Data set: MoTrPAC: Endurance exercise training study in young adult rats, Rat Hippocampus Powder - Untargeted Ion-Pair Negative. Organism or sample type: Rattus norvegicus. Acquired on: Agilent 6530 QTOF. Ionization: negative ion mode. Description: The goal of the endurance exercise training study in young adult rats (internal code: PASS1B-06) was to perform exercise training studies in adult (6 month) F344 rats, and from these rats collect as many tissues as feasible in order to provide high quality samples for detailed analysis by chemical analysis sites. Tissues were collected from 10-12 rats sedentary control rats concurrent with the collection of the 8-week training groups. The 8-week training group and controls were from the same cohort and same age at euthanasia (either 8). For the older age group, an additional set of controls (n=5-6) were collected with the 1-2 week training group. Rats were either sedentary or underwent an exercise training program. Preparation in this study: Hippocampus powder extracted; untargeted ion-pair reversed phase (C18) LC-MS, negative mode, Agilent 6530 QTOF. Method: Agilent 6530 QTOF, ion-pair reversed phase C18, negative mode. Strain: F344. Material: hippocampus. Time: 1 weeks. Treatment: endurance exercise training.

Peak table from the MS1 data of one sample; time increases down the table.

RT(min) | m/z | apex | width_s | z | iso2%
7.20 | 601.082 | 3.3e3 | 9 | 2 | -
7.20 | 1012.632 | 2.8e3 | 8 | 2 | -
7.20 | 578.026 | 1.9e3 | 11 | - | -
7.20 | 603.050 | 1.7e3 | 10 | - | -
7.20 | 408.013 | 1.3e3 | 8 | - | -
7.22 | 638.024 | 3.1e3 | 12 | 1 | -
7.22 | 612.069 | 2.0e3 | 7 | 2 | -
7.22 | 954.616 | 1.7e3 | 8 | 2 | -
7.22 | 1064.627 | 1.5e3 | 9 | 2 | -
7.22 | 856.098 | 1.5e3 | 11 | - | -
7.22 | 1023.619 | 1.4e3 | 7 | - | -
7.22 | 270.932 | 1.1e3 | 12 | - | -
7.22 | 1083.121 | 1.1e3 | 9 | - | -
7.23 | 700.074 | 2.3e3 | 9 | - | -
7.23 | 982.020 | 1.9e3 | 48 | - | -
7.23 | 802.025 | 1.5e3 | 17 | 1 | -
7.23 | 1131.612 | 1.2e3 | 8 | - | -
7.23 | 900.057 | 1.1e3 | 8 | - | -
7.23 | 902.088 | 1.1e3 | 8 | - | -
7.23 | 916.036 | 1.1e3 | 11 | - | -
7.23 | 778.039 | 1.1e3 | 12 | - | -
7.23 | 809.152 | 1.0e3 | 12 | - | -
7.25 | 720.056 | 4.2e3 | 11 | 1 | 36
7.25 | 804.043 | 1.5e3 | 10 | - | -
7.25 | 674.337 | 1.3e3 | 5 | - | -
7.25 | 842.078 | 1.0e3 | 12 | - | -
7.27 | 1155.684 | 1.2e3 | 4 | - | -
7.28 | 714.095 | 2.3e3 | 8 | - | -
7.28 | 1023.102 | 2.2e3 | 9 | - | -
7.28 | 508.108 | 1.9e3 | 6 | - | -
7.28 | 726.041 | 1.8e3 | 12 | 1 | -
7.28 | 826.105 | 1.0e3 | 14 | - | -
7.28 | 1092.111 | 9.9e2 | 10 | - | -
7.30 | 645.096 | 4.8e3 | 7 | 1 | -
7.30 | 747.081 | 4.1e3 | 9 | 1 | -
7.30 | 1029.115 | 2.8e3 | 8 | 1 | -
7.30 | 952.140 | 1.9e3 | 10 | 1 | -
7.30 | 191.019 | 1.0e3 | 13 | - | -
7.30 | 863.103 | 9.9e2 | 6 | - | -
7.32 | 1015.163 | 2.7e3 | 6 | 1 | -
7.32 | 519.053 | 2.4e3 | 7 | - | -
7.32 | 1105.108 | 2.2e3 | 7 | 1 | -
7.32 | 790.086 | 1.6e3 | 7 | - | -
7.32 | 1037.144 | 1.5e3 | 7 | 1 | -
7.32 | 1141.107 | 1.5e3 | 6 | - | -
7.32 | 667.079 | 1.4e3 | 10 | - | -
7.32 | 358.946 | 1.4e3 | 12 | - | -
7.32 | 566.106 | 1.4e3 | 9 | - | -
7.32 | 629.128 | 1.4e3 | 5 | - | -
7.32 | 407.023 | 1.3e3 | 9 | - | -
7.32 | 966.094 | 1.3e3 | 9 | 1 | -
7.32 | 960.081 | 1.2e3 | 6 | - | -
7.32 | 1078.090 | 1.0e3 | 7 | - | -
7.32 | 421.971 | 9.9e2 | 4 | - | -
7.33 | 259.023 | 3.5e3 | 7 | - | -
7.33 | 61.989 | 3.4e3 | 8 | - | -
7.33 | 1127.094 | 2.1e3 | 8 | 1 | -
7.33 | 1064.065 | 1.4e3 | 8 | 1 | -
7.33 | 505.225 | 9.9e2 | 6 | - | -
7.35 | 604.056 | 2.0e3 | 9 | - | -
7.35 | 132.924 | 1.5e3 | 14 | - | -
7.35 | 426.030 | 1.1e3 | 11 | - | -
7.35 | 1111.118 | 1.0e3 | 9 | - | -
7.37 | 498.983 | 9.9e2 | 14 | - | -
7.38 | 505.000 | 1.7e3 | 9 | - | -
7.38 | 587.004 | 1.5e3 | 8 | - | -
7.38 | 173.010 | 1.4e3 | 9 | - | -
7.38 | 508.031 | 1.3e3 | 9 | - | -
7.38 | 119.947 | 1.3e3 | 13 | - | -
7.38 | 217.001 | 1.1e3 | 10 | - | -
7.40 | 116.929 | 4.5e3 | 11 | - | -
7.40 | 463.014 | 1.6e3 | 12 | - | -
7.42 | 580.986 | 1.2e3 | 8 | - | -
7.45 | 385.208 | 1.2e3 | 4 | - | -
7.45 | 425.002 | 1.2e3 | 13 | - | -
7.47 | 1033.989 | 1.7e3 | 14 | - | -
7.47 | 552.064 | 1.4e3 | 7 | - | -
7.47 | 534.984 | 1.0e3 | 6 | - | -
7.47 | 574.048 | 1.0e3 | 10 | - | -
7.48 | 507.000 | 1.1e3 | 9 | - | -
7.50 | 103.004 | 4.2e3 | 9 | - | -
7.50 | 459.030 | 1.3e3 | 7 | - | -
7.50 | 512.978 | 1.1e3 | 16 | - | -
7.50 | 480.055 | 1.1e3 | 9 | - | -
7.52 | 481.000 | 3.1e3 | 10 | - | -
7.52 | 688.092 | 2.1e3 | 6 | - | -
7.52 | 606.996 | 1.8e3 | 7 | - | -
7.52 | 600.967 | 1.5e3 | 11 | - | -
7.52 | 75.009 | 1.1e3 | 11 | - | -
7.52 | 489.042 | 1.0e3 | 10 | - | -
7.53 | 511.020 | 1.5e3 | 19 | - | -
7.53 | 580.128 | 1.4e3 | 5 | - | -
7.53 | 474.985 | 1.4e3 | 9 | - | -
7.55 | 350.109 | 2.5e3 | 9 | - | -
7.55 | 476.103 | 1.1e3 | 7 | - | -
7.57 | 1051.947 | 3.8e3 | 13 | 1 | -
7.57 | 982.018 | 2.5e3 | 17 | - | -
7.57 | 1037.933 | 2.1e3 | 5 | 1 | -
7.57 | 548.991 | 1.1e3 | 11 | - | -
7.58 | 473.030 | 2.8e3 | 7 | - | -
7.58 | 229.011 | 2.8e3 | 16 | - | -
7.58 | 187.981 | 2.4e3 | 15 | - | -
7.58 | 630.986 | 1.4e3 | 14 | - | -
7.58 | 556.969 | 1.4e3 | 17 | - | -
7.60 | 374.992 | 1.8e3 | 9 | - | -
7.60 | 347.022 | 1.7e3 | 5 | - | -
7.60 | 292.989 | 1.5e3 | 9 | - | -
7.60 | 1142.028 | 1.2e3 | 10 | - | -
7.60 | 429.028 | 1.1e3 | 7 | - | -
7.60 | 725.022 | 9.8e2 | 8 | - | -
7.62 | 591.042 | 2.6e3 | 6 | 1 | -
7.62 | 117.020 | 2.1e3 | 7 | - | -
7.62 | 243.012 | 2.0e3 | 5 | - | -
7.62 | 709.067 | 1.4e3 | 6 | - | -
7.62 | 717.044 | 1.3e3 | 5 | - | -
7.62 | 451.046 | 1.2e3 | 8 | - | -
7.62 | 550.026 | 1.0e3 | 6 | - | -
7.62 | 418.979 | 1.0e3 | 7 | - | -
7.62 | 443.067 | 1.0e3 | 6 | - | -
7.63 | 505.000 | 1.6e3 | 14 | - | -
7.63 | 89.025 | 1.3e3 | 7 | - | -
7.65 | 130.945 | 4.3e3 | 16 | - | -
7.65 | 59.015 | 3.4e3 | 5 | - | -
7.65 | 141.017 | 1.3e3 | 7 | - | -
7.65 | 571.018 | 1.1e3 | 10 | - | -
7.67 | 422.999 | 2.1e3 | 17 | - | -
7.67 | 569.034 | 1.4e3 | 8 | - | -
7.67 | 217.004 | 1.3e3 | 7 | - | -
7.67 | 565.005 | 1.2e3 | 9 | - | -
7.68 | 400.081 | 2.1e3 | 7 | - | -
7.68 | 463.011 | 1.6e3 | 20 | - | -
7.68 | 214.182 | 1.6e3 | 14 | - | -
7.68 | 511.227 | 1.3e3 | 6 | - | -
7.68 | 482.080 | 1.2e3 | 6 | - | -
7.68 | 306.076 | 1.1e3 | 25 | - | -
7.70 | 503.041 | 2.5e3 | 12 | - | -
7.70 | 660.110 | 2.4e3 | 6 | - | -
7.70 | 704.118 | 2.0e3 | 6 | - | -
7.70 | 651.040 | 1.8e3 | 5 | - | -
7.70 | 682.135 | 1.2e3 | 6 | - | -
7.70 | 381.010 | 1.1e3 | 25 | - | -
7.70 | 214.180 | 1.1e3 | 11 | - | -
7.70 | 119.947 | 1.1e3 | 11 | - | -
7.70 | 580.986 | 1.0e3 | 14 | - | -
7.70 | 726.988 | 1.0e3 | 15 | - | -
7.70 | 682.092 | 1.0e3 | 7 | - | -
7.72 | 325.015 | 5.0e3 | 7 | - | -
7.72 | 638.127 | 4.3e3 | 8 | 1 | -
7.72 | 585.042 | 3.5e3 | 7 | 1 | -
7.72 | 607.025 | 2.6e3 | 6 | - | -
7.72 | 489.036 | 2.3e3 | 9 | - | -
7.72 | 520.996 | 2.0e3 | 10 | - | -
7.72 | 481.060 | 1.9e3 | 8 | - | -
7.72 | 303.033 | 1.8e3 | 7 | - | -
7.72 | 527.012 | 1.6e3 | 12 | - | -
7.72 | 622.118 | 1.4e3 | 6 | - | -
7.72 | 867.054 | 1.1e3 | 5 | - | -
7.72 | 483.005 | 1.1e3 | 7 | - | -
7.73 | 438.995 | 2.6e3 | 9 | - | -
7.73 | 445.010 | 2.0e3 | 9 | - | -
7.73 | 602.999 | 1.9e3 | 9 | - | -
7.73 | 563.060 | 1.7e3 | 9 | - | -
7.73 | 496.196 | 1.5e3 | 6 | - | -
7.73 | 1040.038 | 1.5e3 | 28 | - | -
7.73 | 587.007 | 1.4e3 | 12 | - | -
7.73 | 563.012 | 1.3e3 | 13 | - | -
7.73 | 609.015 | 1.2e3 | 9 | - | -
7.73 | 578.194 | 1.1e3 | 6 | - | -
7.73 | 100.934 | 1.1e3 | 13 | - | -
7.73 | 889.036 | 1.0e3 | 6 | - | -
7.75 | 541.035 | 3.4e3 | 7 | - | -
7.75 | 96.970 | 1.9e3 | 10 | - | -
7.75 | 823.047 | 1.4e3 | 5 | - | -
7.75 | 358.948 | 1.1e3 | 14 | - | -
7.75 | 276.940 | 1.1e3 | 13 | - | -
7.75 | 381.006 | 1.0e3 | 9 | - | -
7.77 | 429.021 | 4.7e3 | 5 | - | -
7.77 | 451.003 | 4.0e3 | 6 | - | -
7.77 | 363.007 | 2.3e3 | 11 | - | -
7.77 | 733.013 | 1.6e3 | 6 | - | -
7.77 | 423.023 | 1.4e3 | 5 | - | -
7.77 | 711.033 | 1.4e3 | 5 | - | -
7.77 | 801.064 | 1.2e3 | 5 | - | -
7.77 | 570.076 | 1.1e3 | 5 | - | -
7.78 | 548.094 | 1.6e3 | 6 | - | -
7.78 | 621.001 | 1.4e3 | 6 | - | -
7.78 | 570.954 | 1.0e3 | 8 | - | -
7.80 | 338.990 | 1.0e3 | 9 | - | -
7.82 | 168.991 | 1.9e3 | 10 | - | -
7.82 | 115.921 | 1.0e3 | 26 | - | -
7.83 | 775.035 | 1.7e3 | 8 | - | -
7.83 | 702.134 | 1.6e3 | 5 | - | -
7.85 | 605.040 | 4.2e3 | 8 | - | -
7.85 | 268.916 | 3.0e3 | 12 | - | -
7.85 | 685.013 | 2.6e3 | 7 | - | -
7.85 | 481.014 | 1.5e3 | 7 | - | -
7.85 | 536.989 | 1.5e3 | 7 | - | -
7.85 | 797.017 | 1.2e3 | 7 | - | -
7.85 | 442.985 | 1.1e3 | 11 | - | -
7.85 | 1143.039 | 1.1e3 | 5 | - | -
